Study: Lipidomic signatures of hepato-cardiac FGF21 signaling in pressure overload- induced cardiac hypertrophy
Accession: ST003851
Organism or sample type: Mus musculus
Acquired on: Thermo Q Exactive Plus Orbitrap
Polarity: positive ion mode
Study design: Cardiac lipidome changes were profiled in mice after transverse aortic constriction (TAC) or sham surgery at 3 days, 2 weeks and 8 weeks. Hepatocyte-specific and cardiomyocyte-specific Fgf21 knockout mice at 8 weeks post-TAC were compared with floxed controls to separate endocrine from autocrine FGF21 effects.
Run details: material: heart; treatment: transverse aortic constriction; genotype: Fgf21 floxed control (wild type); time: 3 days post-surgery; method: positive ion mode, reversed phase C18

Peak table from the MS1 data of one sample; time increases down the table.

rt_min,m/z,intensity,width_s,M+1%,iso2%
17.07,1036.9613,1.5e5,6,-,-
17.10,1012.9264,1.7e6,5,78,-
17.10,1054.9739,5.2e5,5,77,-
17.10,1083.0051,3.3e5,6,73,-
17.10,1097.0205,2.6e5,9,87,-
17.10,269.2471,6.9e4,118,-,-
17.12,976.9270,1.7e6,5,64,27
17.12,908.8642,1.4e6,5,58,-
17.12,1018.9733,1.1e6,5,72,-
17.12,961.8768,8.2e5,5,-,-
17.12,965.8508,6.2e5,6,71,-
17.12,422.3837,7.6e4,116,-,-
17.14,1071.0049,1.2e6,8,-,-
17.14,991.8666,4.1e5,7,-,-
17.14,950.9117,3.9e5,6,-,-
17.14,994.9135,3.6e5,8,70,-
17.14,992.9580,2.6e5,5,-,-
17.14,1084.9839,7.6e4,5,-,-
17.17,968.8995,3.0e5,9,64,-
17.17,860.8434,2.7e5,5,62,-
17.18,834.8276,3.2e5,8,50,-
17.18,886.8591,1.4e5,4,64,-
17.18,902.8904,9.1e4,3,-,-
17.20,1026.9428,1.5e5,4,-,-
17.21,645.6183,2.5e5,3,-,-
17.21,1039.9450,1.9e5,11,-,-
17.21,979.8671,1.1e5,3,-,-
17.22,974.9115,1.5e6,5,65,-
17.22,918.8855,1.1e6,5,66,21
17.22,948.8960,7.7e5,4,68,-
17.22,944.9012,6.0e5,5,69,23
17.22,1000.9272,5.9e5,8,74,-
17.22,960.9326,4.4e5,5,74,-
17.22,970.9167,3.5e5,3,71,-
17.22,988.9628,2.8e5,5,77,-
17.22,1002.9790,2.6e5,5,68,-
17.22,922.8804,2.6e5,7,66,-
17.22,923.8408,1.3e5,4,-,-
17.22,1014.9780,1.3e5,3,75,-
17.22,1028.9946,1.2e5,4,83,-
17.22,1012.9634,1.2e5,3,-,-
17.22,591.5715,1.0e5,3,-,-
17.22,964.9051,7.2e4,5,83,-
17.24,892.8698,7.9e5,3,66,19
17.24,619.6028,4.2e5,4,-,-
17.24,934.9171,4.1e5,3,63,-
17.24,976.9627,2.2e5,3,69,-
17.24,986.9482,2.1e5,5,80,-
17.24,1065.9613,9.0e4,6,-,-
17.26,593.5873,2.5e5,4,-,-
17.26,848.8435,1.0e5,4,-,-
17.27,1020.9324,2.3e5,4,-,-
17.27,874.8594,1.1e5,5,-,-
17.29,1014.9432,1.4e6,7,72,-
17.29,1056.9910,5.0e5,7,84,-
17.29,1085.0215,3.1e5,8,75,-
17.29,1099.0374,3.0e5,7,80,27
17.29,1020.9027,9.4e4,4,-,-
17.31,1040.9587,3.2e5,4,67,-
17.31,1083.0068,1.3e5,4,-,-
17.33,1030.9749,1.6e6,4,71,-
17.33,1073.0214,9.0e5,5,77,27
17.33,1059.0055,8.9e5,5,74,29
17.33,993.8828,2.7e5,4,83,-
17.33,1029.9589,1.8e5,10,-,-
17.34,1004.9593,7.9e5,5,68,30
17.34,936.8964,5.2e5,4,62,-
17.34,1047.0057,5.0e5,5,68,-
17.34,978.9436,1.9e5,6,-,-
17.34,1020.9911,1.2e5,5,-,-
17.34,1022.9465,8.0e4,6,-,-
17.36,862.8593,3.6e5,6,60,-
17.38,1284.1947,7.3e4,4,-,-
17.39,1028.9589,1.6e5,8,-,-
17.39,888.8752,1.5e5,5,66,-
17.42,1002.9433,4.9e5,6,69,-
17.42,950.9119,1.5e5,8,74,-
17.42,1014.9798,1.1e5,5,62,-
17.43,946.9169,5.8e5,4,68,22
17.43,976.9275,3.3e5,5,68,-
17.43,988.9643,2.6e5,4,71,-
17.43,972.9325,2.1e5,6,74,-
17.43,1016.9949,1.5e5,4,72,-
17.43,1031.0103,1.3e5,4,-,-
17.43,992.9588,7.3e4,7,-,-
17.44,647.6342,1.6e5,3,-,-
17.46,920.9012,4.2e5,4,70,-
17.46,962.9483,1.9e5,4,-,-
17.47,1195.1253,1.7e6,4,91,43
17.47,1113.0527,9.4e4,7,93,-
17.47,876.8748,8.4e4,3,-,-
17.49,1042.9745,3.2e5,7,83,-
17.49,1085.0225,1.3e5,6,76,-
17.49,1210.1788,8.2e4,4,91,-
17.50,1236.1939,9.0e4,4,86,-
17.51,1016.9587,9.8e5,5,66,23
17.51,1059.0064,3.4e5,5,81,48
17.51,1101.0531,2.1e5,5,84,-
17.51,1087.0367,2.1e5,5,82,-
17.51,1068.9900,1.3e5,5,75,-
17.53,990.9431,5.8e5,4,72,-
17.53,1032.9901,2.3e5,6,71,-
17.53,1075.0375,1.4e5,4,75,-
17.54,1265.1147,2.4e5,4,-,-
17.54,964.9275,1.6e5,5,73,-
17.54,1095.0065,1.5e5,4,-,-
17.56,890.8904,7.0e5,5,64,20
17.59,430.3889,9.7e4,149,-,-
17.61,1030.9744,1.6e5,5,77,-
17.62,1000.9634,6.8e4,3,66,-
17.63,974.9480,1.7e5,4,69,-
17.63,1004.9586,1.2e5,5,73,-
17.65,948.9322,1.9e5,3,62,-
17.66,1277.1665,2.8e5,3,101,-
17.66,1238.2093,8.1e4,4,116,-
17.67,1252.2254,7.1e4,4,-,-
17.69,1044.9895,4.4e5,4,69,24
17.69,779.5933,7.5e4,10,-,-
17.70,1097.0209,4.6e5,3,73,-
17.70,1268.1353,2.3e5,3,57,-
17.70,1071.0053,2.1e5,6,72,-
17.70,1241.1148,1.5e5,3,99,54
17.70,1087.0372,1.2e5,3,-,-
17.70,1115.0677,1.1e5,3,-,-
17.70,786.7004,9.0e4,135,-,-
17.72,1018.9735,2.5e5,4,59,-
17.73,1123.0366,5.4e5,4,84,33
17.73,1165.0848,2.2e5,3,81,57
17.73,1193.1149,1.3e5,3,-,-
17.73,1208.1344,1.2e5,3,-,-
17.74,1173.0529,2.2e5,4,94,-
17.74,1147.0372,1.1e5,7,-,-
17.76,1149.0518,9.2e4,7,72,-
17.77,1199.0686,1.3e5,3,-,-
17.80,1111.0370,1.4e5,3,-,-
17.80,1175.0651,1.1e5,8,75,-
17.88,1125.0528,1.2e6,4,82,32
17.88,1167.1005,4.1e5,4,80,47
17.88,1099.0372,3.3e5,6,82,35
17.88,1195.1304,3.3e5,5,-,-
17.88,1209.1468,2.4e5,5,99,-
17.88,1073.0214,1.7e5,5,76,-
17.88,1142.0885,8.9e4,4,-,-
17.90,1151.0685,4.8e5,5,87,-
17.90,278.1748,7.2e4,126,-,-
17.90,255.1588,7.0e4,121,-,-
17.92,1201.0840,2.0e5,4,-,-
17.93,1177.0836,9.4e4,7,75,-
17.96,1113.0530,1.1e5,3,85,-
17.97,1139.0688,1.7e5,3,84,-
17.97,1203.0969,9.0e4,6,-,-
17.99,1291.1827,2.6e5,3,102,-
18.01,187.1440,6.9e4,130,-,-
18.04,1127.0683,7.1e5,4,82,36
18.04,1169.1161,2.6e5,4,82,-
18.04,1211.1616,1.8e5,3,-,-
18.05,1153.0840,9.0e5,4,83,36
18.05,1195.1317,3.3e5,4,83,73
18.05,1101.0526,2.8e5,3,74,-
18.05,1237.1773,2.2e5,3,83,-
18.05,1223.1617,2.1e5,4,100,-
18.08,1179.0995,2.0e5,4,89,47
18.09,1399.3125,2.6e5,3,109,-
18.12,1141.0840,1.3e5,4,-,-
18.12,408.2534,8.4e4,87,-,-
18.14,258.2788,1.8e5,225,-,-
18.16,444.3318,1.1e5,156,-,-
18.18,219.1378,8.2e4,131,-,-
18.20,1155.0994,5.7e5,4,85,39
18.20,1197.1469,2.0e5,4,85,-
18.20,1240.1962,1.1e5,3,-,-
18.21,1181.1148,4.4e5,4,84,43
18.21,1129.0835,2.3e5,4,77,-
18.21,1223.1626,1.6e5,4,74,104
18.21,1251.1923,1.0e5,4,109,-
18.21,227.2004,7.5e4,125,-,-
18.23,1207.1309,9.0e4,4,-,-
18.28,428.3368,7.2e4,115,-,-
18.34,418.3160,9.0e4,146,-,-
18.35,1183.1310,3.2e5,5,96,42
18.35,1157.1156,1.3e5,4,79,-
18.35,1225.1784,1.0e5,3,108,-
18.35,1253.2077,7.7e4,3,-,-
18.35,234.1486,7.5e4,127,-,-
18.36,1209.1466,2.0e5,4,77,-
18.36,590.4263,1.5e5,178,-,-
18.36,676.6719,7.7e4,120,-,-
18.38,450.3575,1.1e5,141,-,-
18.40,474.3799,1.2e5,138,-,-
18.40,380.2639,8.6e4,134,-,-
18.40,446.3476,7.0e4,113,-,-
18.43,441.3615,8.8e4,141,-,-
18.46,478.3890,3.0e5,179,-,-
18.47,485.3878,1.1e5,139,-,-
18.47,562.3948,7.1e4,69,-,-
18.49,369.4279,1.9e5,217,-,-
18.49,1211.1617,1.8e5,5,78,-
18.49,492.4046,1.3e5,136,-,-
18.49,318.2271,7.8e4,117,-,-
18.49,488.3006,6.9e4,108,-,-
